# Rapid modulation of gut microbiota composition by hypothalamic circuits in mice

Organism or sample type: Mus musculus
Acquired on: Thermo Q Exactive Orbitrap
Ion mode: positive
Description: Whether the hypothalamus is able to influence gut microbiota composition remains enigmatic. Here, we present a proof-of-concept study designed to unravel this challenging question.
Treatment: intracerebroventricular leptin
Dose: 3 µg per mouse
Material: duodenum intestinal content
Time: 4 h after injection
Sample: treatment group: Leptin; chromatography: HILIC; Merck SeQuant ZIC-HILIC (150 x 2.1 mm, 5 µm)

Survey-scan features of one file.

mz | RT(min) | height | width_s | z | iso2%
267.962 | 25.53 | 3.7e4 | 135 | - | -
155.974 | 25.53 | 3.5e4 | 544 | - | -
152.054 | 25.53 | 3.1e4 | 154 | - | -
144.982 | 25.74 | 1.7e6 | 23 | - | -
79.990 | 25.74 | 5.2e5 | 52 | - | -
141.113 | 25.74 | 4.4e5 | 100 | - | -
114.070 | 25.80 | 1.2e5 | 154 | - | -
441.340 | 25.80 | 3.5e4 | 174 | - | -
83.068 | 25.85 | 5.5e4 | 45 | - | -
348.070 | 25.85 | 3.2e4 | 77 | - | -
424.305 | 25.85 | 3.1e4 | 77 | - | -
83.058 | 25.90 | 3.9e5 | 68 | - | -
83.081 | 25.90 | 1.7e5 | 19 | - | -
81.042 | 25.96 | 1.3e5 | 68 | - | -
138.995 | 25.96 | 7.5e4 | 202 | - | -
425.337 | 25.96 | 6.9e4 | 372 | - | -
257.934 | 25.96 | 3.6e4 | 126 | - | -
250.903 | 26.01 | 6.9e4 | 174 | - | -
158.154 | 26.01 | 3.5e4 | 157 | - | -
104.071 | 26.07 | 6.5e5 | 13 | - | -
102.091 | 26.23 | 3.5e5 | 26 | - | -
94.053 | 26.28 | 4.5e5 | 142 | - | -
127.032 | 26.28 | 4.1e4 | 122 | - | -
154.072 | 26.28 | 3.1e4 | 19 | - | -
144.982 | 26.34 | 1.7e6 | 39 | - | -
165.925 | 26.34 | 1.7e5 | 190 | - | -
277.922 | 26.34 | 8.6e4 | 222 | - | -
90.094 | 26.34 | 5.2e4 | 84 | - | -
218.981 | 26.34 | 4.2e4 | 206 | - | -
179.118 | 26.34 | 3.2e4 | 45 | - | -
293.896 | 26.39 | 6.4e4 | 154 | - | -
81.025 | 26.39 | 5.6e4 | 87 | - | -
116.071 | 26.44 | 1.8e6 | 39 | - | -
240.943 | 26.44 | 5.5e4 | 132 | - | -
83.058 | 26.50 | 4.2e5 | 71 | - | -
134.966 | 26.50 | 3.6e4 | 308 | - | -
426.321 | 26.50 | 3.1e4 | 115 | - | -
83.040 | 26.55 | 1.8e5 | 42 | - | -
166.123 | 26.55 | 4.9e4 | 581 | - | -
134.045 | 26.55 | 4.7e4 | 308 | - | -
299.183 | 26.55 | 3.9e4 | 68 | - | -
82.053 | 26.66 | 7.1e4 | 122 | - | -
82.048 | 26.71 | 8.4e5 | 16 | - | -
141.113 | 26.71 | 3.9e5 | 118 | - | -
199.975 | 26.71 | 2.5e5 | 218 | - | -
201.991 | 26.71 | 9.3e4 | 218 | - | -
180.990 | 26.71 | 8.8e4 | 244 | - | -
81.064 | 26.71 | 6.5e4 | 74 | - | -
144.982 | 26.76 | 1.9e6 | 19 | - | -
116.071 | 26.76 | 1.8e6 | 38 | - | -
182.985 | 26.76 | 1.3e6 | 247 | 1 | -
192.944 | 26.76 | 4.0e5 | 238 | - | -
172.956 | 26.76 | 2.2e5 | 215 | - | -
83.080 | 26.76 | 2.1e5 | 32 | - | -
223.988 | 26.76 | 1.3e5 | 167 | - | -
269.107 | 26.76 | 7.4e4 | 340 | - | -
181.899 | 26.76 | 7.0e4 | 173 | - | -
174.953 | 26.76 | 6.4e4 | 193 | - | -
212.103 | 26.76 | 4.1e4 | 218 | - | -
168.113 | 26.76 | 3.5e4 | 324 | - | -
102.091 | 26.82 | 3.8e5 | 22 | - | -
85.076 | 26.82 | 4.6e4 | 142 | - | -
110.020 | 26.87 | 1.8e5 | 173 | - | -
241.002 | 26.87 | 1.4e5 | 218 | - | -
141.958 | 26.87 | 8.0e4 | 251 | - | -
82.048 | 27.03 | 8.8e5 | 26 | - | -
102.091 | 27.03 | 4.6e5 | 22 | - | -
83.040 | 27.03 | 2.0e5 | 29 | - | -
208.918 | 27.03 | 2.0e5 | 180 | - | -
480.368 | 27.03 | 3.9e4 | 189 | - | -
160.108 | 27.03 | 3.1e4 | 119 | - | -
104.071 | 27.14 | 1.3e6 | 22 | - | -
190.107 | 27.14 | 3.5e4 | 99 | - | -
74.096 | 27.19 | 1.1e6 | 42 | - | -
83.058 | 27.19 | 4.4e5 | 70 | - | -
96.057 | 27.19 | 6.7e4 | 119 | - | -
538.519 | 27.19 | 4.6e4 | 356 | - | -
266.877 | 27.19 | 4.4e4 | 161 | - | -
148.993 | 27.24 | 6.9e5 | 225 | - | -
84.057 | 27.24 | 6.0e5 | 132 | - | -
94.053 | 27.24 | 5.2e5 | 42 | - | -
79.990 | 27.24 | 4.9e5 | 70 | - | -
60.081 | 27.24 | 3.7e5 | 225 | - | -
74.060 | 27.24 | 3.6e5 | 115 | - | -
213.983 | 27.24 | 2.2e5 | 218 | - | -
232.912 | 27.24 | 9.0e4 | 167 | - | -
82.053 | 27.24 | 7.8e4 | 54 | - | -
167.922 | 27.24 | 5.8e4 | 174 | - | -
249.844 | 27.24 | 4.5e4 | 129 | - | -
164.967 | 27.24 | 4.2e4 | 122 | - | -
211.952 | 27.24 | 4.0e4 | 202 | - | -
191.962 | 27.24 | 3.4e4 | 254 | - | -
506.493 | 27.24 | 3.3e4 | 145 | - | -
136.043 | 27.24 | 3.1e4 | 32 | - | -
137.046 | 27.30 | 1.7e6 | 125 | - | -
104.071 | 27.30 | 8.3e5 | 16 | - | -
95.064 | 27.30 | 6.8e4 | 164 | - | -
247.847 | 27.30 | 4.4e4 | 119 | - | -
83.069 | 27.30 | 4.3e4 | 38 | - | -
224.892 | 27.30 | 3.9e4 | 135 | - | -
170.081 | 27.30 | 3.6e4 | 90 | - | -
91.088 | 27.30 | 3.4e4 | 289 | - | -
115.070 | 27.40 | 6.3e5 | 22 | - | -
83.081 | 27.40 | 2.1e5 | 35 | - | -
230.915 | 27.40 | 1.7e5 | 180 | - | -
156.113 | 27.40 | 3.5e4 | 324 | - | -
80.033 | 27.40 | 3.3e4 | 70 | - | -
84.044 | 27.46 | 6.8e4 | 22 | - | -
94.053 | 27.56 | 5.5e5 | 22 | - | -
215.979 | 27.56 | 7.0e4 | 183 | - | -
189.888 | 27.56 | 4.8e4 | 148 | - | -
125.939 | 27.56 | 4.7e4 | 180 | - | -
283.103 | 27.56 | 4.4e4 | 193 | - | -
107.967 | 27.62 | 1.7e6 | 279 | - | -
130.086 | 27.62 | 1.5e6 | 154 | - | -
82.048 | 27.62 | 9.0e5 | 45 | - | -
72.081 | 27.62 | 5.5e5 | 199 | - | -
114.062 | 27.62 | 1.0e5 | 115 | - | -
223.884 | 27.62 | 3.2e4 | 35 | - | -
81.026 | 27.72 | 3.9e4 | 51 | - | -
108.068 | 27.78 | 6.2e5 | 158 | - | -
84.057 | 27.78 | 6.2e5 | 22 | - | -
74.096 | 27.83 | 9.1e5 | 19 | - | -
76.039 | 27.83 | 8.7e5 | 234 | - | -
96.064 | 27.83 | 4.7e5 | 180 | - | -
66.034 | 27.83 | 2.3e5 | 13 | - | -
101.079 | 27.94 | 1.7e5 | 286 | - | -
83.074 | 27.94 | 3.2e4 | 19 | - | -
105.042 | 27.99 | 1.6e6 | 19 | - | -
104.071 | 27.99 | 1.0e6 | 74 | - | -
60.045 | 27.99 | 5.8e5 | 45 | - | -
108.068 | 27.99 | 5.6e5 | 19 | - | -
60.081 | 27.99 | 4.1e5 | 35 | - | -
158.081 | 27.99 | 3.8e4 | 134 | - | -
158.154 | 27.99 | 3.3e4 | 54 | - | -
83.040 | 28.05 | 2.3e5 | 19 | - | -
83.081 | 28.10 | 2.8e5 | 22 | - | -
114.063 | 28.10 | 9.2e4 | 74 | - | -
84.044 | 28.10 | 8.3e4 | 35 | - | -
216.196 | 28.10 | 3.2e4 | 289 | - | -
105.042 | 28.26 | 1.5e6 | 29 | - | -
79.990 | 28.26 | 4.1e5 | 26 | - | -
186.930 | 28.26 | 8.5e4 | 173 | - | -
392.315 | 28.26 | 3.1e4 | 70 | - | -
116.071 | 28.31 | 1.8e6 | 16 | - | -
130.086 | 28.31 | 1.7e6 | 32 | - | -
66.034 | 28.36 | 2.4e5 | 32 | - | -
105.042 | 28.42 | 1.6e6 | 26 | - | -
82.048 | 28.42 | 8.4e5 | 26 | - | -
60.045 | 28.42 | 6.8e5 | 19 | - | -
94.053 | 28.42 | 5.3e5 | 125 | - | -
60.081 | 28.42 | 4.1e5 | 42 | 1 | -
83.081 | 28.42 | 3.5e5 | 57 | - | -
184.933 | 28.42 | 1.4e5 | 160 | - | -
406.295 | 28.42 | 5.2e4 | 173 | - | -
220.977 | 28.42 | 4.7e4 | 150 | - | -
331.284 | 28.42 | 4.6e4 | 29 | - | -
201.102 | 28.42 | 3.1e4 | 35 | - | -
74.096 | 28.47 | 8.4e5 | 57 | - | -
130.159 | 28.47 | 6.7e5 | 29 | - | -
114.070 | 28.47 | 8.6e4 | 67 | - | -
82.053 | 28.47 | 8.0e4 | 93 | - | -
225.959 | 28.47 | 7.9e4 | 170 | - | -
90.094 | 28.47 | 4.9e4 | 45 | - | -
80.033 | 28.47 | 4.0e4 | 99 | - | -
196.910 | 28.47 | 3.9e4 | 166 | - | -
372.289 | 28.53 | 3.3e4 | 150 | - | -
62.060 | 28.58 | 4.8e5 | 13 | - | -
83.040 | 28.58 | 2.5e5 | 22 | - | -
200.139 | 28.58 | 3.5e4 | 147 | - | -
105.953 | 28.63 | 3.6e4 | 311 | - | -
214.118 | 28.63 | 3.6e4 | 270 | - | -
230.211 | 28.63 | 3.2e4 | 80 | - | -
82.048 | 28.68 | 7.9e5 | 13 | - | -
196.108 | 28.68 | 3.6e4 | 279 | - | -
149.071 | 28.68 | 3.2e4 | 74 | - | -
86.060 | 28.74 | 3.5e5 | 160 | - | -
81.026 | 28.74 | 4.3e4 | 25 | - | -
213.123 | 28.74 | 3.2e4 | 102 | - | -
154.086 | 28.74 | 3.2e4 | 363 | - | -
79.990 | 28.79 | 4.6e5 | 29 | - | -
81.047 | 28.79 | 1.3e5 | 42 | - | -
152.070 | 28.79 | 9.6e4 | 531 | - | -
284.294 | 28.79 | 4.5e4 | 64 | - | -
198.907 | 28.79 | 4.0e4 | 134 | - | -
167.056 | 28.79 | 3.8e4 | 131 | - | -
110.027 | 28.79 | 3.6e4 | 29 | - | -
204.087 | 28.79 | 3.2e4 | 29 | - | -
146.060 | 28.79 | 3.2e4 | 93 | - | -
104.071 | 28.84 | 9.6e5 | 38 | - | -
60.045 | 28.84 | 8.5e5 | 35 | - | -
72.081 | 28.84 | 7.2e5 | 19 | - | -
76.039 | 28.84 | 6.5e5 | 35 | - | -
130.159 | 28.84 | 6.5e5 | 32 | - | -
108.068 | 28.84 | 6.2e5 | 51 | - | -
66.034 | 28.84 | 2.2e5 | 83 | - | -
502.498 | 28.84 | 1.2e5 | 282 | - | -
114.072 | 28.84 | 6.8e4 | 16 | - | -
127.050 | 28.84 | 6.0e4 | 99 | - | -
138.055 | 28.84 | 3.8e4 | 83 | - | -
